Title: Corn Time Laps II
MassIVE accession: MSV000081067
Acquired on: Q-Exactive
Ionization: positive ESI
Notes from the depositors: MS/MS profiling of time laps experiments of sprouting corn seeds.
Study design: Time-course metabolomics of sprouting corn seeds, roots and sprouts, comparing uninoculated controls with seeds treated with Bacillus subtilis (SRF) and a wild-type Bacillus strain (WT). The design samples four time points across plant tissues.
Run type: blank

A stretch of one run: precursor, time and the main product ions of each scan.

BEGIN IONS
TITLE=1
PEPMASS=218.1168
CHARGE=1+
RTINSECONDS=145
87.0442 30
158.0812 39
172.0971 10
194.9446 3
218.1154 100
END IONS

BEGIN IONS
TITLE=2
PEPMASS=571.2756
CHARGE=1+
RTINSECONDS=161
95.9070 6
142.0450 5
153.9027 5
227.1264 23
285.1674 26
447.2564 31
489.3037 83
506.3682 5
571.2770 100
END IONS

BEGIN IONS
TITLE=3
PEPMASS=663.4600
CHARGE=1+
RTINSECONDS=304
152.1833 3
327.0782 20
360.1421 2
383.1412 44
439.2039 57
495.2664 100
551.3279 51
607.3913 34
663.4503 4
END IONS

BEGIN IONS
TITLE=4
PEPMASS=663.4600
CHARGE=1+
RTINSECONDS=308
327.0778 22
383.1413 40
439.2031 62
495.2661 100
551.3287 51
607.3923 27
END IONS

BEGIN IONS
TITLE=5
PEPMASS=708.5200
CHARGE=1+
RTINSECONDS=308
118.0096 3
290.0330 3
327.0775 11
356.1414 2
383.1420 24
409.6627 2
439.2039 58
495.2658 100
551.3280 56
607.3916 51
663.4529 42
END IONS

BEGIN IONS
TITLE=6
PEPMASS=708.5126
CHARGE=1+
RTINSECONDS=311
327.0771 13
383.1414 32
439.2039 48
495.2660 100
551.3290 45
607.3913 53
663.3437 2
663.4551 42
END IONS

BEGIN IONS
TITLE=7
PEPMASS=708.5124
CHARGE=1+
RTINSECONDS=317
327.0774 12
383.1405 25
439.2033 54
495.2657 100
551.3282 49
607.3911 58
663.4537 43
END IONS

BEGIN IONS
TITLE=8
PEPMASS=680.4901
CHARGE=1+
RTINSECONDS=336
327.0777 13
383.1410 32
439.2034 55
495.2658 100
551.3286 57
607.3914 55
663.4543 32
END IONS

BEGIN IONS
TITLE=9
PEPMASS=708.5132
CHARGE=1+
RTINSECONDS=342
327.0787 13
342.1370 2
345.2165 2
383.1414 31
439.2029 48
495.2661 100
495.3389 4
551.3291 53
607.3914 62
663.4543 48
END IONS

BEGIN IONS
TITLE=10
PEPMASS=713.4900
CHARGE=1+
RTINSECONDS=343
242.1535 24
243.1365 6
260.1638 23
261.1492 5
270.1491 14
288.1593 33
298.1410 4
306.1693 35
316.1537 14
334.1277 7
334.1646 100
352.1759 93
472.8092 4
601.5128 6
END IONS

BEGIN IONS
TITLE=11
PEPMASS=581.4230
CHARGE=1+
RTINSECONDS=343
205.1336 23
223.1443 89
251.1385 41
269.1494 37
279.2064 34
307.2016 43
311.1586 22
325.2115 100
367.2225 46
409.2703 56
423.2852 33
497.3585 30
521.3951 57
581.4183 29
END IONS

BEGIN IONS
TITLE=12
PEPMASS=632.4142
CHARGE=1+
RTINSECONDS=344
125.0827 2
136.8553 2
253.1068 3
300.9447 2
348.1395 4
421.1570 3
460.2668 16
520.2856 3
572.3926 17
592.5057 3
632.4135 100
END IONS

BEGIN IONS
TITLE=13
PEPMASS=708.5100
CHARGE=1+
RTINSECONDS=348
84.0562 3
232.0410 3
315.2057 3
317.2217 4
327.0774 16
342.4185 3
345.2192 4
383.1416 35
389.2082 13
439.2035 65
495.2662 100
551.3267 64
607.3914 58
663.4562 39
END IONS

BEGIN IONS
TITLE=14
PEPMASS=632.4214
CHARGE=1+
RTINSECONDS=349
107.0853 6
121.1011 2
165.0912 5
193.0855 13
211.0965 100
271.1176 10
293.1728 3
632.4144 17
END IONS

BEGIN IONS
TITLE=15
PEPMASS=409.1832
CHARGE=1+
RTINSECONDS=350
89.0420 4
116.0529 73
128.1435 3
172.1155 100
204.0879 22
297.1667 2
END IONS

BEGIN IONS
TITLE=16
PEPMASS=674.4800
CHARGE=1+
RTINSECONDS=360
165.0909 4
175.0755 10
193.0859 31
211.0974 5
221.0813 26
239.0913 100
257.1018 46
270.1352 3
294.1334 16
313.1626 19
335.2193 11
369.2305 5
421.2547 5
557.3346 3
END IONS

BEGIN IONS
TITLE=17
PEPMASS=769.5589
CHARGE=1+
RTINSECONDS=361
195.0027 13
229.0016 20
242.1536 25
243.1377 7
247.0113 6
260.1642 31
261.1480 11
270.1478 25
288.1589 45
306.1701 31
316.1533 28
334.1650 100
352.1760 100
408.2389 40
END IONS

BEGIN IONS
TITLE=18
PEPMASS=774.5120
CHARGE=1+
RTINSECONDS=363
172.1587 6
184.0739 11
270.1465 6
288.1578 18
334.1633 17
364.1151 6
397.3763 6
419.7656 5
446.2932 6
530.8124 6
542.3508 7
568.6679 6
714.4930 18
774.5115 100
END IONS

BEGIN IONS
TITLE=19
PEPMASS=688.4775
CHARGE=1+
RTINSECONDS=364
216.1388 5
217.1229 2
234.1487 3
244.1330 9
253.1070 5
262.1436 4
290.1392 6
308.1494 7
404.2048 4
516.3293 11
572.3975 2
576.3508 5
628.4565 16
688.4760 100
END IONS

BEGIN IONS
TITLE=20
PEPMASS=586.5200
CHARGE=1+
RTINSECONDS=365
121.0646 4
137.0600 8
147.0446 3
165.0547 12
183.0655 7
193.0499 23
211.0601 100
229.0710 3
267.1226 19
285.1323 6
586.5161 82
END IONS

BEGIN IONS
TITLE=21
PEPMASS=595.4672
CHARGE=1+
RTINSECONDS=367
163.1120 2
190.0861 5
193.0863 6
216.1022 9
220.0970 44
234.1127 11
238.1069 2
252.1234 2
262.1071 100
280.1175 37
318.1678 9
336.1801 13
448.3035 4
END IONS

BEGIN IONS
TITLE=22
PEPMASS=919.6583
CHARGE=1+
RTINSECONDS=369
111.1303 5
127.0876 5
137.0599 9
321.1667 84
497.9392 6
597.7764 6
621.1426 6
639.4240 34
919.6618 100
END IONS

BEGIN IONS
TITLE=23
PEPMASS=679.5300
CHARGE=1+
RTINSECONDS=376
207.7662 5
233.1285 9
251.1383 9
279.1337 59
297.1430 9
335.1960 44
353.2059 8
391.2591 100
409.2690 35
465.3332 30
519.9536 5
521.3938 29
595.4669 9
679.5237 28
END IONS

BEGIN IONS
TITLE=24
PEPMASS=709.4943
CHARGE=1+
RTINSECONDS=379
90.9765 4
95.0854 4
134.9820 16
220.2585 3
299.9351 3
340.8664 3
375.8740 3
380.3542 3
553.1866 3
559.0187 3
575.5026 5
597.4862 14
641.5122 100
END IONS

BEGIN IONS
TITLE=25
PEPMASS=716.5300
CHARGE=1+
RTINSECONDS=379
175.0750 7
193.0862 11
195.1028 9
195.1216 7
221.0804 46
223.0968 24
239.0886 8
249.0760 62
267.0860 100
285.0966 46
341.1595 29
397.2246 10
648.1136 7
657.3516 7
END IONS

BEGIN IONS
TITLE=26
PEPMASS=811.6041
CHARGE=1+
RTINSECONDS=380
243.1388 15
244.1700 9
270.1486 19
272.1629 15
288.1576 32
290.1730 10
298.1435 8
316.1541 38
334.1641 10
338.1582 26
344.1485 16
362.1599 100
380.1716 80
436.2335 27
END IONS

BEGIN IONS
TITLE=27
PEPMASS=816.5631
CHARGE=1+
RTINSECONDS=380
141.0620 4
161.0429 6
219.1019 23
237.1122 27
247.0958 8
265.1065 25
283.1171 100
317.9174 4
325.1256 5
755.6211 5
816.5595 40
END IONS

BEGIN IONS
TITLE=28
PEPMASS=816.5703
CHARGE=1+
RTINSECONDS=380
100.9471 5
179.8670 5
219.1016 20
237.1108 22
247.0963 8
265.1064 23
283.1171 100
292.2055 5
515.0499 6
644.4081 7
816.5626 52
END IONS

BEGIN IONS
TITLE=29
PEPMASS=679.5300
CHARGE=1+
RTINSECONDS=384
205.1337 19
233.1285 21
279.1336 82
335.1967 64
335.2675 11
353.2069 56
391.2595 92
409.2686 12
437.3357 21
465.3320 100
521.3934 34
595.4692 11
661.4388 12
679.5245 38
END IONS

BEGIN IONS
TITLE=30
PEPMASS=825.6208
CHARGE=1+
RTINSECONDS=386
150.0869 2
182.1218 2
233.1511 2
242.1540 10
260.1647 22
261.1496 4
270.1491 12
288.1600 23
306.1693 24
316.1546 9
334.1646 100
352.1753 54
464.3037 4
757.4686 3
END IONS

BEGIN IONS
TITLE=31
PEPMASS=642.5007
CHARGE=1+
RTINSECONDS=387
121.0646 3
137.0600 2
147.0435 6
149.0598 34
165.0548 16
175.0392 8
193.0496 86
211.0603 80
229.0707 100
341.1973 11
447.3492 7
453.3207 9
END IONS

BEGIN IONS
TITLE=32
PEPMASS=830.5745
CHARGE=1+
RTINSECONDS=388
141.1461 5
197.0814 8
242.1545 7
260.1627 8
270.1488 9
288.1592 9
297.1313 24
334.1636 11
650.5961 6
830.5757 100
END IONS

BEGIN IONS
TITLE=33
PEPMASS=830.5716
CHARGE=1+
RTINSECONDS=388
181.0250 5
241.9674 5
242.1535 11
260.1641 7
270.1482 7
280.2639 6
288.1604 7
297.1316 9
306.1688 10
316.1542 5
334.1629 7
352.1763 5
770.5499 17
830.5751 100
END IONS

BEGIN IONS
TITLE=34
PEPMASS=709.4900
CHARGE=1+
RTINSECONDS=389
134.9815 26
154.1600 5
239.8079 6
317.2108 5
512.7077 6
536.5550 5
597.4909 38
641.5117 100
END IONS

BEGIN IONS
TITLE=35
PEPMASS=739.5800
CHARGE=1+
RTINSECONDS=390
153.0549 7
207.1381 6
216.1388 7
217.1219 2
234.1486 24
244.1329 13
262.1436 13
272.1285 2
280.1542 12
290.1385 16
308.1485 100
END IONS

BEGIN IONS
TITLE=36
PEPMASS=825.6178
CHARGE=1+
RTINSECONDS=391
147.9703 4
215.8571 4
242.1534 20
243.1386 19
260.1631 15
270.1494 20
288.1577 30
306.1695 9
316.1531 16
334.1647 100
352.1757 91
464.3008 13
659.7395 4
825.6273 8
END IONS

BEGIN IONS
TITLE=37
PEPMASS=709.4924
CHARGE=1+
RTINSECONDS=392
90.9767 5
134.9819 10
289.7238 2
347.1831 2
597.4843 13
641.5117 100
END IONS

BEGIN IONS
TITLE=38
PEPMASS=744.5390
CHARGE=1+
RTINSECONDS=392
216.1392 7
234.1493 2
244.1329 9
253.1075 4
290.1371 3
305.1718 7
308.1487 11
397.3861 4
460.2653 8
572.3928 17
632.4208 4
637.1232 2
684.5239 15
744.5390 100
END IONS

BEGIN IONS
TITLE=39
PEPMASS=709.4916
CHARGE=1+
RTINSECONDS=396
81.0704 5
96.0884 6
134.9820 19
597.4869 33
641.5103 100
END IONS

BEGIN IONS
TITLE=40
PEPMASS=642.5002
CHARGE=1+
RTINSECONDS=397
121.0650 4
137.0598 4
149.0596 2
165.0549 8
183.0649 3
193.0493 22
211.0602 100
229.0710 17
447.3479 2
584.2689 2
END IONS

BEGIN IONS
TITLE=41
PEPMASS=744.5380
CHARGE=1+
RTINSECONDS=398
159.1178 5
216.1382 4
230.0066 4
231.0649 4
251.0912 25
252.0942 17
368.6842 4
572.3881 5
622.7518 4
684.5110 4
744.5380 100
END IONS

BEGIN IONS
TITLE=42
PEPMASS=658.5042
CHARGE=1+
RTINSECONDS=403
86.8903 2
153.0910 4
181.0858 4
199.0968 4
209.0816 3
223.0959 5
227.0915 53
269.1021 6
434.2520 7
546.3737 16
658.5006 100
END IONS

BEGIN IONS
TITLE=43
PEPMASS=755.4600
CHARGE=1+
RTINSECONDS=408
79.9456 6
110.0856 6
156.9643 14
217.8075 5
273.9805 6
325.2098 30
359.1171 6
387.3177 6
453.2340 7
475.2209 23
755.4595 100
END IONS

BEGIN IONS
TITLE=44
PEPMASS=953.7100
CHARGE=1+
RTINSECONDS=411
296.1622 10
314.1748 13
324.1606 9
341.7209 6
342.1700 25
360.1783 7
370.1643 7
388.1766 26
406.1864 100
414.8948 6
462.2493 10
480.2600 6
639.2249 7
900.7108 6
END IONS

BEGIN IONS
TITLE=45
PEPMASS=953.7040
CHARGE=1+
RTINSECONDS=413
75.9140 4
120.1600 5
143.0181 6
296.1651 11
314.1756 13
324.1570 11
342.1711 9
370.1635 23
388.1759 24
406.1861 100
462.2462 20
812.5547 6
939.2674 7
END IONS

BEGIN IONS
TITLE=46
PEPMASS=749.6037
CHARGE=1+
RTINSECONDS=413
172.9729 5
256.8462 5
298.2313 5
337.2350 11
353.2296 26
749.6069 100
END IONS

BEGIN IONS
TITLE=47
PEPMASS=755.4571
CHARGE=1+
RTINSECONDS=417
156.9640 23
187.7952 7
196.9946 8
325.2102 11
423.0714 6
453.2331 7
475.2189 26
522.8300 6
545.1072 6
574.9547 7
755.4595 100
END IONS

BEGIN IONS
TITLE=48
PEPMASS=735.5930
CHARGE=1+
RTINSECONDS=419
134.9816 9
205.1338 5
225.8815 5
251.1387 14
279.1328 53
297.1435 7
335.2687 6
391.2585 100
409.2685 34
493.3995 5
521.3957 35
607.3460 5
623.4911 14
735.5950 23
END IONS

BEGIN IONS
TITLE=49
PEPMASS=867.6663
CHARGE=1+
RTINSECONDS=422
242.1538 11
243.1379 8
270.1488 13
272.1633 12
288.1594 27
290.1746 12
298.1433 22
316.1536 32
318.1702 8
334.1651 14
344.1472 13
362.1602 89
380.1704 100
436.2322 28
END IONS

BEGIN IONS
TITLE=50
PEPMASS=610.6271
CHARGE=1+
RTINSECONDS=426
95.0861 3
155.8564 3
281.2951 32
282.2786 100
299.3057 21
309.3256 32
310.3097 87
327.3367 18
439.0174 3
565.5667 48
END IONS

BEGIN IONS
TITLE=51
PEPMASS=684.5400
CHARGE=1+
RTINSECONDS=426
115.0390 4
125.0234 11
149.0598 63
177.0543 21
193.0500 13
195.0650 6
221.0449 33
239.0549 100
239.0791 4
257.0657 15
295.1173 10
313.1293 10
447.3447 4
456.1963 3
END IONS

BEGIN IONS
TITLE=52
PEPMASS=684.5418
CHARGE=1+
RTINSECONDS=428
115.0390 3
149.0598 60
177.0546 16
193.0494 10
195.0648 12
211.0587 2
221.0443 34
239.0549 100
257.0649 20
295.1168 18
313.1270 20
447.3451 3
487.4029 2
514.8591 2
END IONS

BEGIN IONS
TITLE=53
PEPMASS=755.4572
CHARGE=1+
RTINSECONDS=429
104.0100 5
156.9644 7
177.9852 6
247.2616 6
325.2113 26
422.6644 6
475.2196 26
479.5354 7
755.4586 100
END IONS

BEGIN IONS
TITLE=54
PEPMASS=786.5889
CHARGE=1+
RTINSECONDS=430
89.0999 4
157.1440 4
184.0732 28
674.4581 17
786.5873 100
END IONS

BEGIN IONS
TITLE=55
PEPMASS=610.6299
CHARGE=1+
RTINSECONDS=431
222.0896 4
270.9776 6
281.2949 33
282.2785 100
299.3062 27
309.3253 33
310.3097 92
327.3376 26
337.3720 5
565.5680 54
END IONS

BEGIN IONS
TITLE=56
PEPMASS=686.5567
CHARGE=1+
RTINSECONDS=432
123.0801 6
141.0546 7
151.0756 27
167.0701 6
169.0496 34
169.0860 13
179.0703 8
195.0654 33
197.0809 26
223.0607 25
241.0706 100
259.0801 6
297.1324 23
315.1427 9
END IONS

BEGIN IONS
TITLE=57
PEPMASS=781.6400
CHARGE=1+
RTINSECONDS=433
141.0541 8
146.9819 7
169.0498 22
184.0731 17
218.1541 16
244.1336 59
246.1488 69
272.1279 9
290.1390 55
308.1492 7
318.1324 18
336.1441 100
354.1534 7
392.2066 21
END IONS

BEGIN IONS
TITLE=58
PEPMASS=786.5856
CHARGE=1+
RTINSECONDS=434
184.0735 35
185.0705 5
207.1025 6
281.1011 7
335.0793 5
376.7166 5
427.8068 5
455.7063 7
510.9280 6
518.7943 6
562.3378 9
639.0973 6
674.4592 13
786.5862 100
END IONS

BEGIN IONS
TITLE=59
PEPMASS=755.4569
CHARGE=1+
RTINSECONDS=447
83.9003 7
84.0323 6
156.9637 23
325.2123 17
367.1770 7
453.2335 10
475.2210 23
618.0490 8
746.0433 7
755.4597 100
END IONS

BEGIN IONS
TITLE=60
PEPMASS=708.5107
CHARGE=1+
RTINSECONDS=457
327.0775 11
383.1408 28
439.2033 55
495.2657 100
496.2695 3
497.2717 4
551.3285 54
607.3915 53
609.3936 3
663.4539 39
END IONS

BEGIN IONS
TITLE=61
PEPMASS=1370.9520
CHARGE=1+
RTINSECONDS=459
164.8895 3
327.0784 5
383.1409 20
439.2023 41
455.4843 4
495.2657 100
551.3274 44
607.3912 66
663.4537 91
807.1194 5
812.4623 4
END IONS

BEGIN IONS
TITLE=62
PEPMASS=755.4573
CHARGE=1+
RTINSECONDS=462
124.9376 2
156.9641 21
184.0735 9
195.0045 3
196.9950 2
325.2113 26
407.4290 2
453.2400 11
475.2203 28
600.5064 3
685.4574 2
755.4607 100
END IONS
